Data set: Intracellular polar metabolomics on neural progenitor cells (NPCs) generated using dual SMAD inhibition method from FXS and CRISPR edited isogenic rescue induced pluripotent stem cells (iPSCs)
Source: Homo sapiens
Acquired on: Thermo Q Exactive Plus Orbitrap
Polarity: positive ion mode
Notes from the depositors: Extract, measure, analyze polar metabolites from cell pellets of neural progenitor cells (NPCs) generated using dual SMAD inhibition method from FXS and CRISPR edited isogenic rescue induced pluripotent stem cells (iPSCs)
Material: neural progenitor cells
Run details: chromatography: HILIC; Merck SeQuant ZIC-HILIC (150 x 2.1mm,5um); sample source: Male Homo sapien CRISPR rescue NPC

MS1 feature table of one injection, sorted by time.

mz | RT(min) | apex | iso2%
205.004 | 10.40 | 6.0e4 | -
168.113 | 10.40 | 5.4e4 | -
134.045 | 10.42 | 1.8e5 | -
130.123 | 10.42 | 1.4e5 | -
121.076 | 10.42 | 1.4e5 | -
140.082 | 10.42 | 1.3e5 | -
395.086 | 10.42 | 1.3e5 | -
167.154 | 10.44 | 6.9e4 | -
202.107 | 10.44 | 4.8e4 | -
162.112 | 10.47 | 2.5e5 | -
78.896 | 10.47 | 1.2e5 | -
78.880 | 10.47 | 1.0e5 | -
73.077 | 10.47 | 8.5e4 | -
120.091 | 10.47 | 7.4e4 | -
319.923 | 10.47 | 6.4e4 | -
116.127 | 10.47 | 5.1e4 | -
219.106 | 10.47 | 4.5e4 | -
223.154 | 10.47 | 4.2e4 | -
484.276 | 10.49 | 1.5e5 | -
78.865 | 10.49 | 1.4e5 | -
134.118 | 10.49 | 9.7e4 | -
340.081 | 10.49 | 8.1e4 | -
268.119 | 10.49 | 7.5e4 | -
212.212 | 10.49 | 6.5e4 | -
192.138 | 10.49 | 5.3e4 | -
72.045 | 10.49 | 5.2e4 | -
78.913 | 10.52 | 1.5e5 | -
332.331 | 10.52 | 1.5e5 | -
703.503 | 10.52 | 1.2e5 | -
92.009 | 10.52 | 1.0e5 | -
707.502 | 10.52 | 8.7e4 | -
300.983 | 10.52 | 7.4e4 | -
209.092 | 10.52 | 6.7e4 | -
87.045 | 10.52 | 5.7e4 | -
221.186 | 10.52 | 5.7e4 | -
156.991 | 10.52 | 5.2e4 | -
148.087 | 10.52 | 5.1e4 | -
100.025 | 10.52 | 4.9e4 | -
148.108 | 10.52 | 4.5e4 | -
92.028 | 10.54 | 1.4e5 | -
